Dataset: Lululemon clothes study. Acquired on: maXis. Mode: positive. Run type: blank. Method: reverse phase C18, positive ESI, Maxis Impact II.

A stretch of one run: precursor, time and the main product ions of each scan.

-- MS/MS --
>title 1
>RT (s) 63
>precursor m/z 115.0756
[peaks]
97.0564 [1666]
115.0757 [9999]

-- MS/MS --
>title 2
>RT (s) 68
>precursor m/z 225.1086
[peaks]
113.0923 [1063]
125.0895 [1999]
137.1053 [1937]
149.0564 [1562]
151.1449 [1125]
152.0816 [1687]
159.9716 [2375]
207.0301 [1438]
207.0502 [1625]
207.1476 [1438]
208.0659 [1063]
208.1405 [1750]
225.1086 [9999]

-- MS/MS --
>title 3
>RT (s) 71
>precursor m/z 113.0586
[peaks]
95.0507 [2417]
113.0592 [9999]

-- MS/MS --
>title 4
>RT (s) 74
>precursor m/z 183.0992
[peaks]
97.0526 [1699]
98.0656 [2353]
107.0833 [1503]
121.0641 [1699]
123.0818 [1177]
131.0843 [1896]
144.0419 [1634]
146.9533 [1896]
149.1001 [784]
155.1024 [1765]
159.9715 [1699]
160.9705 [1568]
165.0667 [1634]
165.0898 [1372]
167.1091 [2221]
177.9775 [1568]
183.0981 [9999]

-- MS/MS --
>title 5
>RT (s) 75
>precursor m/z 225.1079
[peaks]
86.0567 [2136]
111.0829 [2307]
126.0669 [2392]
132.0895 [2734]
157.0854 [2051]
157.1254 [1965]
167.0761 [2392]
177.1283 [2820]
177.9828 [1538]
183.0612 [2392]
189.0945 [1794]
207.1303 [2221]
208.9399 [3076]
209.1225 [2392]
209.1587 [1452]
225.1088 [9999]

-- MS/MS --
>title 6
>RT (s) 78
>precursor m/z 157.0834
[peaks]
97.0486 [1450]
99.9122 [1295]
111.0808 [3523]
112.0800 [1295]
121.0903 [1554]
127.0818 [1399]
128.0693 [777]
138.0231 [829]
139.0748 [1710]
140.9467 [1348]
141.0555 [881]
157.0857 [9999]

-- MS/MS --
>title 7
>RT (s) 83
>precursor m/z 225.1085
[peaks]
97.9650 [1586]
114.0933 [1769]
115.9608 [1280]
121.0991 [1769]
151.0370 [1769]
165.0564 [1708]
167.0607 [2256]
183.0920 [1830]
207.0672 [1280]
209.1587 [1525]
218.2589 [1463]
225.1111 [9999]

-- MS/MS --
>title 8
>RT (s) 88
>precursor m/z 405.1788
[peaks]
90.0877 [1817]
111.0136 [2727]
181.0526 [2893]
199.0618 [3801]
203.0234 [3139]
209.0664 [2479]
227.0538 [2148]
228.0667 [1983]
233.0713 [1983]
245.0685 [7934]
246.0798 [2479]
247.0928 [2066]
263.0805 [9999]
264.0872 [2561]
337.1710 [2396]
341.1577 [4462]
351.1129 [2148]
359.1703 [4050]

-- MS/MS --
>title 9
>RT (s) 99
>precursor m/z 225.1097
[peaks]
113.0606 [1565]
127.1111 [1224]
131.9729 [2041]
149.0637 [1020]
159.1113 [2448]
159.9842 [1700]
161.0970 [1361]
161.1223 [884]
166.0867 [1224]
184.9821 [1632]
187.0055 [1632]
189.1166 [408]
191.1156 [1428]
192.0335 [1632]
207.1283 [1904]
209.1042 [1293]
209.1590 [748]
225.1086 [9999]

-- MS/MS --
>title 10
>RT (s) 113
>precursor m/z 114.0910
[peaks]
97.0563 [1208]
114.0906 [9999]

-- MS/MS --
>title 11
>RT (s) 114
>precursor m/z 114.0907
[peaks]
97.0654 [2064]
114.0909 [9999]

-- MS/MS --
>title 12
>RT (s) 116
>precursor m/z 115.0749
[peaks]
114.0913 [9999]
115.0738 [6054]
115.0961 [2106]

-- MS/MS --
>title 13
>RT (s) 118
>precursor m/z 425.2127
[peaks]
115.1046 [662]
123.0420 [1291]
139.0381 [5180]
165.0520 [629]
175.0695 [662]
207.0598 [1324]
223.0154 [530]
223.0938 [9140]
224.0977 [2036]
225.1098 [9999]
226.1146 [1258]
227.0920 [1473]
228.9850 [596]
273.0753 [695]
291.0857 [5512]
292.0904 [1672]
293.0901 [530]
299.0754 [530]

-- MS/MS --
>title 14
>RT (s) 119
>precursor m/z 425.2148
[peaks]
123.0457 [2780]
139.0394 [6147]
147.0465 [781]
161.0533 [1073]
165.0577 [3684]
169.0512 [927]
179.0708 [805]
181.0513 [781]
207.0669 [1877]
223.0943 [9853]
224.1007 [1781]
225.1099 [9999]
227.0876 [2292]
249.0485 [854]
291.0866 [8656]
291.1559 [903]
292.0894 [5073]
293.0924 [1463]

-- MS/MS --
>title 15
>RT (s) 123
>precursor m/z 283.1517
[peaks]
105.0548 [1500]
151.0762 [1374]
181.0914 [1687]
182.0683 [1374]
189.1274 [1188]
203.0917 [1374]
211.1102 [1562]
223.0958 [1374]
239.1148 [1125]
249.1115 [2187]
250.1278 [1188]
253.1035 [1562]
260.0864 [1937]
264.1262 [1875]
265.0494 [1374]
267.1676 [1374]
279.0544 [1063]
283.1504 [9999]

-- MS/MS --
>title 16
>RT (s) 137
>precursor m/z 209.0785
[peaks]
92.0414 [1311]
99.0323 [1161]
105.0387 [1086]
121.1013 [1236]
123.0442 [1124]
133.0961 [1610]
139.0757 [1236]
149.0597 [1199]
149.1316 [1273]
151.0762 [2059]
169.1232 [973]
178.0625 [1947]
179.0657 [1011]
180.0451 [1273]
193.1166 [1011]
194.0609 [2359]
195.0559 [1011]
209.0777 [9999]

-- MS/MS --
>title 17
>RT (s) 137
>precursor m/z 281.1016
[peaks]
110.9633 [2171]
123.0839 [2829]
125.0626 [2040]
131.0888 [2434]
145.0451 [2500]
154.0501 [1974]
168.0325 [2040]
185.0805 [2697]
190.0926 [2040]
191.0714 [2040]
221.0816 [4013]
223.1004 [3156]
259.0605 [2697]
263.0904 [5527]
265.1449 [2961]
268.0733 [4211]
277.0785 [2171]
281.1027 [9999]

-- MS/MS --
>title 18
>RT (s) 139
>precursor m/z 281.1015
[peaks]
113.0923 [6666]
147.0837 [7061]
159.0818 [9411]
161.0691 [6666]
173.0571 [8039]
180.0773 [6276]
181.0862 [6468]
185.0916 [8236]
219.0621 [6276]
220.0486 [6276]
229.1329 [7254]
232.0754 [7254]
259.0630 [6276]
263.1326 [9999]
265.0269 [6276]
268.0734 [6666]
278.0840 [6468]
279.1577 [7841]

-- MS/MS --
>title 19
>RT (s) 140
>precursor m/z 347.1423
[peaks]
129.0562 [1229]
134.0952 [1229]
148.0442 [1126]
151.0983 [1365]
154.0601 [1126]
185.0810 [9999]
186.0871 [1809]
199.0621 [1365]
211.0740 [5834]
212.0817 [1399]
235.0807 [1229]
251.1026 [1467]
253.0836 [1160]
261.0916 [1433]
275.1028 [1638]
293.1135 [2218]
311.1294 [4299]
312.1319 [1433]

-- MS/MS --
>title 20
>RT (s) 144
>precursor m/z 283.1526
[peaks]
95.0831 [2027]
97.0506 [2162]
101.0602 [1959]
107.0875 [3039]
114.0878 [2500]
143.0732 [2027]
157.0930 [2568]
159.0410 [1824]
163.0720 [2027]
177.0463 [2837]
190.0846 [2027]
209.1209 [1959]
259.0311 [2162]
265.0983 [2162]
265.1422 [3918]
267.1255 [3986]
267.1565 [3176]
283.1494 [9999]

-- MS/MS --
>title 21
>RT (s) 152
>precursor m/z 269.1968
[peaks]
91.0506 [1543]
93.0693 [1543]
112.0859 [5063]
153.0950 [2037]
171.1186 [2469]
187.0974 [2160]
191.1044 [2037]
193.0475 [1728]
208.1060 [1728]
211.0994 [1975]
217.0954 [2407]
233.0837 [2346]
245.0733 [2284]
251.1251 [2037]
251.1715 [1728]
253.1543 [1605]
267.1546 [2098]
269.1956 [9999]

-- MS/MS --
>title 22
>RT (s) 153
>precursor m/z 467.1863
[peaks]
103.0721 [601]
129.1014 [872]
153.1235 [659]
167.0763 [620]
203.0521 [659]
207.9998 [601]
223.0882 [969]
266.1420 [717]
267.1588 [950]
268.1583 [620]
272.1516 [930]
281.1371 [1337]
283.1499 [1085]
339.1178 [640]
376.1703 [853]
419.1844 [678]
449.1745 [833]
467.1877 [9999]

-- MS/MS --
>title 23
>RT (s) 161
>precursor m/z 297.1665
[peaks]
99.0460 [1516]
115.1220 [1422]
123.0798 [1374]
125.0563 [1422]
131.0436 [1611]
139.0737 [1564]
145.0574 [1754]
189.0785 [1564]
200.0753 [1564]
211.0715 [1611]
217.1488 [1659]
218.1006 [1754]
234.1831 [1470]
243.1324 [1470]
279.1635 [2702]
281.0981 [1564]
295.1545 [2417]
297.1671 [9999]

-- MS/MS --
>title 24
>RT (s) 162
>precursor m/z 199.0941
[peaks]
110.0986 [1654]
111.1081 [2030]
122.0653 [1504]
122.1468 [1053]
124.0824 [1954]
137.0983 [1053]
140.0804 [1654]
149.0465 [2330]
153.0531 [3383]
155.1123 [1730]
163.0719 [1654]
171.0639 [2856]
171.1082 [1654]
180.1066 [2106]
181.0859 [2330]
181.1256 [4060]
183.1043 [2180]
199.0942 [9999]

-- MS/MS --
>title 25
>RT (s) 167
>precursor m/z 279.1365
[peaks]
87.0462 [6120]
95.0463 [5713]
97.1037 [6936]
127.0694 [6324]
138.0866 [5509]
165.0921 [9999]
169.1240 [6732]
175.1147 [5917]
197.0556 [5917]
201.0792 [6732]
209.0670 [8566]
211.0778 [6120]
219.0603 [7139]
226.0927 [6936]
243.1478 [6120]
245.1486 [6528]
262.1561 [7139]
270.0894 [6732]

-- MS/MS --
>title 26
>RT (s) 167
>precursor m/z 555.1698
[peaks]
125.0584 [1601]
137.0595 [2771]
161.0794 [1559]
177.0465 [1515]
181.0496 [9999]
182.0529 [1601]
260.1426 [2597]
266.1437 [2164]
268.1716 [2164]
283.1567 [1559]
293.1272 [1559]
309.1586 [1775]
311.1400 [2424]
319.1003 [1601]
325.0904 [2295]
343.0969 [3635]
415.0768 [1775]
552.3168 [1948]

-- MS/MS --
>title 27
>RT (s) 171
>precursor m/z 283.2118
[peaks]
99.0424 [531]
112.0857 [2231]
113.0904 [476]
145.0478 [422]
161.0972 [517]
175.1110 [531]
175.9776 [449]
179.1328 [517]
183.0980 [435]
193.0396 [422]
195.1426 [463]
205.1232 [490]
247.1197 [449]
265.0642 [503]
266.1412 [449]
267.1740 [1034]
281.1398 [653]
283.2151 [9999]

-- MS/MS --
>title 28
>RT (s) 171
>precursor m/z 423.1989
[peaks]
95.0988 [3051]
113.0967 [2966]
131.0595 [3388]
137.0892 [3134]
157.1008 [3220]
167.0689 [9999]
168.0716 [4492]
193.0864 [3728]
231.1181 [3474]
249.1148 [4492]
265.0663 [3220]
290.1549 [3134]
355.1551 [3728]
387.1744 [2966]
394.6663 [3474]
421.1838 [4575]
421.2262 [3559]
423.2031 [5082]

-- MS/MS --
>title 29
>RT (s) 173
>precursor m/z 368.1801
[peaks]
133.0895 [913]
147.1129 [726]
149.0540 [726]
154.9985 [809]
190.0957 [788]
199.0904 [685]
207.1306 [830]
209.0640 [809]
209.1661 [705]
218.1285 [3195]
236.1398 [9999]
237.1400 [1930]
257.1181 [664]
279.1180 [726]
280.1504 [685]
349.1993 [1390]
352.2203 [747]
368.1825 [2303]

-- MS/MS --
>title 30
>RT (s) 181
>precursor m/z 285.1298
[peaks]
85.0179 [726]
139.0790 [686]
153.0926 [608]
163.1075 [627]
165.0846 [823]
166.0943 [647]
173.0963 [627]
175.0696 [627]
184.0730 [686]
231.0571 [666]
251.1276 [1490]
251.1700 [1039]
251.9011 [784]
267.1227 [726]
268.1990 [627]
269.1393 [686]
283.1613 [726]
285.1306 [9999]

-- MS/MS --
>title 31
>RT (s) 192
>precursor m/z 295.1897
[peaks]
93.0644 [4770]
95.0507 [4770]
95.0868 [7843]
107.0502 [5078]
109.0628 [4924]
123.0828 [5540]
124.0890 [4462]
155.0601 [4462]
156.0934 [5078]
173.1276 [4770]
175.1538 [4462]
193.1192 [5386]
195.0883 [5540]
259.1750 [4924]
261.1214 [5540]
277.1408 [4770]
277.1788 [9999]
279.1340 [4616]

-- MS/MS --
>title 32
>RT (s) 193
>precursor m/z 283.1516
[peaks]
81.0672 [1150]
99.0441 [1777]
127.1042 [906]
133.0662 [1011]
148.0803 [1324]
162.0612 [975]
189.1327 [1324]
193.0612 [940]
197.0831 [1255]
211.0956 [1289]
223.0748 [1045]
231.1386 [1394]
237.1509 [2055]
238.0626 [1080]
263.1366 [940]
265.1827 [1463]
267.1898 [940]
283.1504 [9999]

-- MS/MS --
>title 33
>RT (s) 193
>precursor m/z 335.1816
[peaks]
89.0624 [1187]
95.0480 [1043]
138.0980 [1439]
148.0876 [1151]
164.0829 [1115]
165.0921 [1258]
167.0683 [1151]
176.0828 [1330]
195.1115 [1439]
197.0803 [1115]
242.1203 [1043]
244.0889 [1115]
263.1334 [1223]
263.2044 [1115]
277.1347 [1043]
281.0739 [1151]
301.1648 [1691]
335.1830 [9999]

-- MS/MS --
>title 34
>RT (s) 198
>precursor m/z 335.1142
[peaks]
105.0337 [3593]
107.0833 [2656]
111.0409 [2344]
134.0283 [2422]
144.1064 [2422]
150.0694 [2734]
160.9865 [3125]
165.1055 [2500]
175.0986 [2422]
180.0000 [2500]
201.1297 [2344]
207.0537 [3906]
211.1796 [2344]
215.0130 [4609]
217.1414 [2422]
225.0693 [4062]
230.0704 [9999]
299.2339 [2422]

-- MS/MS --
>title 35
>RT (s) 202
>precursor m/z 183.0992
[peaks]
83.0898 [1605]
85.0693 [1852]
98.0321 [2037]
101.0641 [2098]
119.0808 [1975]
123.1162 [2531]
137.0050 [1111]
137.1320 [3518]
138.1356 [1111]
147.1055 [1357]
156.1448 [1543]
164.1035 [1914]
165.0897 [2098]
165.1286 [2715]
166.0918 [1914]
166.1277 [1235]
167.1380 [1852]
183.0992 [9999]

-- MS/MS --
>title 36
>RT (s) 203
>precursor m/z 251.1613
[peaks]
99.0421 [1666]
101.0580 [1944]
107.0852 [3542]
109.0624 [1875]
115.9693 [1875]
135.1116 [2014]
141.0932 [2014]
151.0687 [1736]
173.1013 [1736]
191.1455 [1944]
195.0084 [1597]
203.1454 [1875]
232.1843 [2430]
233.1440 [1666]
235.0668 [1597]
235.1768 [2430]
237.1630 [1597]
251.1611 [9999]

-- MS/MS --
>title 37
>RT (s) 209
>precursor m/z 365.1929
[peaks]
99.0440 [1318]
133.1028 [1208]
137.0583 [1099]
167.0643 [1904]
169.1234 [1208]
181.0911 [1245]
199.1459 [1135]
227.1261 [1172]
266.1167 [1172]
266.1492 [1208]
270.1473 [1135]
275.1653 [1391]
285.1212 [1245]
317.1739 [1245]
331.1933 [1245]
349.1637 [1208]
363.1944 [2087]
365.1927 [9999]

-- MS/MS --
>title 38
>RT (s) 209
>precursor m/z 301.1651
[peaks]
97.0543 [1224]
99.0817 [1266]
119.0867 [1388]
137.0611 [3632]
140.0447 [1470]
163.1123 [1755]
181.1233 [1470]
195.1112 [1306]
205.1604 [1224]
233.1531 [1224]
260.0217 [1837]
265.1487 [4570]
266.1526 [1999]
273.1038 [1346]
283.1537 [9999]
284.1645 [1510]
291.1960 [1306]
292.1415 [1346]

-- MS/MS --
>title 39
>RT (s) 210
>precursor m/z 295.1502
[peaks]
102.0635 [2164]
159.1135 [3059]
168.0582 [2239]
169.0821 [2313]
171.1184 [3806]
181.1100 [2239]
183.1014 [2685]
199.1011 [2090]
210.1533 [2164]
211.1100 [3730]
276.2023 [2536]
277.1684 [3059]
278.1832 [2164]
278.2264 [2164]
279.1639 [4702]
288.1492 [3134]
293.1740 [2462]
295.1512 [9999]

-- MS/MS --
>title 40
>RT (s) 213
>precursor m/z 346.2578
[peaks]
95.0869 [2500]
97.1055 [2368]
113.0986 [2829]
125.0987 [2171]
135.0400 [2236]
137.0976 [3156]
155.1044 [3156]
165.0980 [2302]
189.1246 [2236]
203.0661 [2895]
230.1558 [2763]
244.1699 [2236]
311.1830 [3027]
311.2182 [4145]
312.2041 [3027]
313.2028 [2829]
328.2444 [3420]
346.2563 [9999]

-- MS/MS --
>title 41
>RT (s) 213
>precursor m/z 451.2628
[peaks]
97.0662 [1173]
109.0999 [1173]
125.0973 [1357]
177.1176 [1173]
211.0668 [1852]
221.1115 [1482]
247.0872 [1698]
249.1474 [1327]
265.0946 [1450]
267.1544 [1821]
281.1351 [1173]
378.2798 [1203]
393.2146 [1173]
415.2933 [1512]
435.2772 [2130]
449.2128 [1512]
449.2488 [1789]
451.2654 [9999]

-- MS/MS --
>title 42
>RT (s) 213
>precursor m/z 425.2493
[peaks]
99.0453 [3750]
107.0862 [3437]
119.0891 [2375]
125.0982 [2250]
139.0381 [2125]
141.0970 [2688]
151.0688 [2250]
163.0379 [2312]
203.0604 [2125]
223.1255 [2125]
240.1012 [2250]
242.1483 [2187]
309.1750 [2063]
310.1845 [2125]
391.2071 [3249]
391.2526 [2438]
423.2371 [3938]
425.2508 [9999]

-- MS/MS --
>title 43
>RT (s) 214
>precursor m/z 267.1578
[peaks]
85.0654 [1899]
93.0701 [1750]
111.0806 [1899]
123.1169 [2250]
145.0904 [2250]
151.0727 [2300]
155.1071 [1650]
161.1142 [1700]
170.0570 [1600]
170.1609 [1650]
171.1104 [2199]
183.1030 [1850]
185.0818 [1800]
191.1702 [1600]
249.1802 [1899]
250.1242 [1600]
251.1690 [2250]
267.1544 [9999]

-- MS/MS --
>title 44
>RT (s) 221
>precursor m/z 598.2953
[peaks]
167.0685 [1001]
167.0939 [674]
184.0732 [9999]
185.0753 [1566]
209.1642 [747]
211.0964 [1584]
274.1225 [765]
281.1881 [674]
295.1037 [765]
308.1717 [1020]
315.2051 [692]
371.2387 [729]
429.1912 [710]
431.1738 [655]
577.2947 [655]
595.3491 [729]
596.3328 [765]
598.2960 [4826]

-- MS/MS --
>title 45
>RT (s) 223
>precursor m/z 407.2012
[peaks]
109.0645 [3530]
147.0812 [3332]
177.1176 [3430]
207.1015 [3332]
211.1333 [3823]
212.1386 [3430]
223.1581 [3430]
227.1282 [3823]
229.1538 [3332]
234.1275 [4018]
236.1344 [3332]
251.1230 [7157]
260.1730 [3332]
355.1886 [4707]
373.1963 [5097]
373.2382 [3235]
405.1952 [4707]
407.2043 [9999]

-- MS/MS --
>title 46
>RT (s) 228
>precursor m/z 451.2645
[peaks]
163.0602 [1236]
191.1086 [1999]
207.0674 [1273]
227.1236 [1455]
251.1317 [2073]
259.1240 [1236]
261.1251 [1891]
261.1830 [1418]
268.0637 [1127]
302.1246 [1455]
319.1854 [1236]
352.2078 [1382]
407.2652 [1382]
413.2097 [1637]
415.2468 [1637]
433.2387 [1854]
449.2508 [2473]
451.2681 [9999]

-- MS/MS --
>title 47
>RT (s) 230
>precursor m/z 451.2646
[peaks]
163.1508 [1422]
177.1258 [1555]
179.1432 [1733]
199.1127 [1600]
208.1089 [1600]
213.1158 [1555]
220.1195 [1555]
223.1287 [2221]
241.1085 [1422]
245.1371 [1466]
251.1226 [2400]
259.0503 [1422]
265.1425 [2044]
408.1311 [1466]
415.2420 [1777]
431.2264 [2978]
449.2504 [4221]
451.2678 [9999]

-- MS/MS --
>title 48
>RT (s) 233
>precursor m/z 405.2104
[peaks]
123.0792 [4318]
179.1140 [3332]
181.0542 [3181]
213.1147 [9999]
214.1131 [4167]
217.1057 [2954]
217.1391 [3789]
227.1275 [3559]
228.1253 [3105]
231.1236 [5605]
243.1230 [3408]
245.1383 [5454]
385.2159 [4318]
386.2187 [3257]
387.1418 [3105]
387.2078 [8788]
389.2020 [3332]
403.2559 [4016]

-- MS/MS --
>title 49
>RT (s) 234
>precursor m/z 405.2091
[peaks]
111.0779 [2021]
125.0989 [3776]
139.0765 [1915]
171.0996 [2127]
173.1333 [1968]
175.0962 [2446]
187.0944 [2021]
189.1140 [3191]
217.1457 [2712]
217.1750 [1968]
227.1285 [9999]
239.1398 [2074]
243.1217 [3191]
245.1361 [3618]
355.2195 [3032]
385.2133 [2021]
387.1976 [6752]
388.2093 [3776]

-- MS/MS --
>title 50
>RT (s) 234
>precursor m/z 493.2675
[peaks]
88.0786 [2666]
97.0998 [2834]
107.0938 [2666]
135.0806 [2834]
153.1371 [3249]
165.0857 [2666]
165.1309 [3083]
167.0687 [5917]
231.1180 [3000]
232.1181 [3083]
265.1414 [3584]
267.1493 [5414]
305.1638 [4167]
349.1872 [2917]
473.2471 [4084]
475.2605 [6000]
491.2693 [6581]
493.2726 [9999]

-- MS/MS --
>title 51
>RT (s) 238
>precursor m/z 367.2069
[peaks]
93.0646 [1224]
123.0796 [1434]
160.0925 [1182]
161.1374 [1266]
167.1046 [1350]
193.1195 [1518]
197.1141 [1561]
209.1157 [2068]
249.0803 [1224]
249.1274 [1224]
261.1089 [1561]
307.1841 [1561]
351.2376 [1393]
351.2740 [1350]
352.2526 [1730]
352.2937 [1224]
365.1947 [1561]
367.2079 [9999]

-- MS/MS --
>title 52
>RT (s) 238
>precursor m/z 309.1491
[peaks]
107.0401 [5316]
109.1000 [5158]
111.0851 [5470]
117.0960 [5628]
133.0871 [5470]
137.0937 [6251]
147.1152 [5316]
157.0656 [5628]
190.1257 [5470]
195.1368 [5158]
203.0777 [5316]
209.1311 [5628]
239.0674 [5470]
273.1886 [7033]
289.1478 [7033]
291.1970 [8439]
307.1192 [5628]
307.1888 [9999]

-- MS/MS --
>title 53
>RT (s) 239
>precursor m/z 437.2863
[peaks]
99.0422 [760]
119.0804 [903]
139.1109 [1283]
183.1366 [784]
187.0707 [807]
209.1132 [760]
211.1363 [784]
233.1536 [974]
279.1642 [831]
359.2501 [760]
363.1864 [760]
416.1113 [760]
419.2712 [1235]
421.2202 [807]
422.2149 [807]
435.2339 [2541]
435.2702 [2114]
437.2880 [9999]

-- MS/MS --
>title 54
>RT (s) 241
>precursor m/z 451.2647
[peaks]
101.0601 [995]
179.1100 [1019]
217.1453 [877]
219.0688 [877]
249.1443 [877]
251.1001 [972]
261.1081 [1516]
261.1667 [877]
289.0629 [924]
333.1391 [924]
335.1855 [1659]
336.1897 [1659]
351.2103 [1232]
393.2316 [1327]
415.2469 [1516]
431.2713 [2037]
449.2534 [2536]
451.2642 [9999]

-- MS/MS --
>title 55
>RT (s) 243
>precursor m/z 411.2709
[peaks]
99.0444 [3303]
107.0916 [3762]
109.1006 [3210]
125.0931 [4494]
179.1032 [4863]
239.1260 [4128]
245.1546 [4494]
259.1272 [3393]
263.1338 [3486]
297.1468 [3852]
311.2200 [9999]
349.2167 [3393]
359.2541 [5961]
393.2486 [4221]
393.2722 [3945]
395.1988 [5136]
409.2534 [6420]
411.2730 [4494]

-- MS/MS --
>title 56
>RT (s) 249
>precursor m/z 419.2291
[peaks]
99.0443 [4597]
154.0799 [4828]
163.0796 [4482]
168.0791 [4022]
183.0990 [4022]
193.1196 [5748]
213.1099 [7816]
217.1439 [7468]
227.1284 [9885]
245.1402 [9999]
261.1173 [4022]
307.1507 [4022]
369.2224 [4711]
383.1964 [4251]
383.2076 [4137]
387.2385 [8159]
401.2197 [7125]
417.2638 [4828]

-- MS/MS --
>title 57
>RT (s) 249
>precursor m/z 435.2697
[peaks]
126.0983 [707]
157.0456 [577]
226.0864 [670]
233.1598 [577]
243.0264 [577]
245.1400 [1024]
278.1073 [577]
298.1879 [633]
309.2098 [615]
314.1495 [726]
335.1742 [615]
375.2130 [1061]
377.2285 [633]
377.2824 [596]
403.1322 [670]
417.2634 [987]
433.2514 [2030]
435.2724 [9999]

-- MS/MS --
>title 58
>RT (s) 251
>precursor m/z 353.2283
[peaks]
81.0315 [1131]
125.0984 [1166]
127.0752 [1731]
147.1128 [1131]
177.0914 [1272]
183.1003 [989]
184.0677 [1201]
195.1785 [1272]
197.1030 [1236]
214.2091 [1095]
231.0724 [989]
243.1817 [1095]
251.1527 [1060]
295.1010 [1201]
319.2233 [1307]
336.2362 [1095]
351.2082 [1449]
353.2299 [9999]

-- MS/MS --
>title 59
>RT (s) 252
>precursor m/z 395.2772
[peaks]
125.0946 [3405]
165.0922 [4492]
166.1354 [2754]
175.0365 [9999]
183.1017 [3479]
184.1271 [2898]
193.1223 [4204]
209.1202 [2827]
209.1617 [2827]
239.1303 [3696]
245.1189 [6738]
277.2146 [3188]
315.2305 [4057]
327.0900 [3623]
335.1841 [3188]
377.2709 [6303]
393.2070 [4130]
395.2787 [5146]

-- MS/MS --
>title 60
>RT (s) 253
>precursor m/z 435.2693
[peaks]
167.0712 [713]
167.1047 [1015]
183.0992 [756]
189.1057 [821]
213.1263 [1015]
241.1272 [756]
250.1219 [778]
303.1953 [1102]
350.1629 [821]
357.2039 [713]
377.2317 [821]
411.0898 [756]
417.2704 [1598]
419.2267 [799]
419.2947 [713]
433.2184 [1274]
433.2560 [2289]
435.2707 [9999]
